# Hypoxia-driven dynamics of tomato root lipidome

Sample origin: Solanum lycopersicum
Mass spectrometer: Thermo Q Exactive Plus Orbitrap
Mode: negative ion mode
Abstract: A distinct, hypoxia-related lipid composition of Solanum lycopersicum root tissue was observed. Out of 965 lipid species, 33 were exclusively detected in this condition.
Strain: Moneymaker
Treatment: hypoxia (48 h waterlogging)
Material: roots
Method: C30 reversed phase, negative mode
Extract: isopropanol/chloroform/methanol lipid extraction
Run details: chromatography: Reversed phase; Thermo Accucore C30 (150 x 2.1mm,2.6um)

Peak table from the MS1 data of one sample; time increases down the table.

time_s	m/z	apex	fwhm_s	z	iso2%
388	131.9144	2.9e5	33	-	-
388	112.9805	8.9e4	10	-	-
388	158.9677	6.5e4	10	-	-
388	158.9680	6.1e4	8	-	-
389	148.9379	6.1e4	24	-	-
390	117.9177	3.8e5	9	-	-
390	119.9230	8.3e4	21	-	-
391	118.9351	9.2e4	230	-	-
392	115.9596	8.7e4	8	-	-
392	144.9163	8.7e4	19	-	-
392	144.9786	7.2e4	9	-	-
392	244.8485	6.2e4	44	-	-
392	118.9314	6.0e4	76	-	-
394	101.9323	3.4e5	12	-	-
394	257.9085	2.3e5	40	-	-
394	144.8652	7.8e4	4	-	-
394	213.9180	5.7e4	22	-	-
395	116.9237	5.9e4	11	-	-
396	100.9245	3.2e5	12	-	-
396	131.9144	3.0e5	8	-	-
396	130.9277	2.4e5	24	-	-
396	499.3641	2.3e5	25	1	8
396	115.9153	8.3e4	9	-	-
396	144.9282	7.4e4	13	-	-
396	112.9882	7.2e4	13	-	-
398	130.9277	2.2e5	2	-	-
398	144.8665	8.2e4	9	-	-
398	103.0386	7.8e4	135	-	-
398	508.3407	3.2e5	9	1	-
398	279.0722	1.2e5	2	-	-
398	131.0338	1.2e5	113	-	-
398	112.9461	7.3e4	6	-	-
398	113.0238	7.3e4	2	-	-
399	115.9603	7.6e4	5	-	-
399	144.9794	7.4e4	3	-	-
400	179.8914	5.5e4	23	-	-
402	144.9176	6.8e4	6	-	-
404	131.9144	2.8e5	9	-	-
405	101.9323	3.8e5	54	-	-
405	130.9277	2.3e5	14	-	-
405	147.9200	1.2e5	122	-	-
405	158.9677	6.4e4	8	-	-
405	768.4822	6.0e4	18	1	-
405	193.9306	5.6e4	12	-	-
406	112.9448	9.9e4	8	-	-
406	115.8784	8.6e4	10	-	-
407	144.8652	8.1e4	5	-	-
407	158.9813	7.1e4	19	-	-
407	114.9327	3.2e5	15	-	-
407	115.9150	8.4e4	14	-	-
407	148.9379	6.1e4	67	-	-
408	131.9144	2.8e5	16	-	-
408	112.9457	9.0e4	3	-	-
408	115.8796	8.1e4	5	-	-
408	144.9293	6.4e4	6	-	-
410	112.9808	9.1e4	11	-	-
410	119.9230	7.1e4	82	-	-
410	838.5242	5.9e4	34	-	-
411	100.9245	2.8e5	3	-	-
411	113.0232	1.3e5	5	-	-
411	144.9794	7.5e4	6	-	-
412	115.9603	8.7e4	7	-	-
412	144.9279	7.4e4	12	-	-
413	100.9245	2.9e5	2	-	-
413	144.9166	6.8e4	7	-	-
413	115.9592	7.5e4	8	-	-
413	115.9153	6.8e4	9	-	-
416	309.2072	8.0e4	10	1	-
416	145.0859	5.6e4	15	-	-
417	414.1717	1.4e5	18	1	-
417	369.1738	8.3e4	17	1	-
417	465.3043	8.0e4	9	1	-
417	112.9458	1.1e5	5	-	-
417	112.9806	1.0e5	17	-	-
417	115.8795	8.3e4	4	-	-
417	158.9089	6.0e4	6	-	-
417	116.9237	5.6e4	18	-	-
418	117.9177	3.3e5	3	-	-
418	113.0237	1.0e5	3	-	-
418	113.9875	3.5e5	30	-	-
418	112.9800	1.0e5	12	-	-
418	158.9676	6.2e4	13	-	-
419	144.9283	7.6e4	6	-	-
419	144.9165	7.1e4	9	-	-
420	112.9883	1.0e5	20	-	-
420	158.9897	7.2e4	47	-	-
420	158.9814	6.8e4	7	-	-
420	159.0395	5.9e4	15	-	-
420	117.9177	3.5e5	2	-	-
420	114.9327	3.1e5	10	-	-
420	130.9277	2.2e5	15	-	-
420	113.0228	1.4e5	7	-	-
420	115.9594	9.4e4	5	-	-
420	144.9782	7.8e4	7	-	-
421	112.9446	8.5e4	8	-	-
422	114.9327	3.0e5	19	-	-
422	117.9239	1.0e5	10	-	-
422	115.9152	9.7e4	9	-	-
422	158.9679	6.6e4	8	-	-
423	115.8782	7.3e4	10	-	-
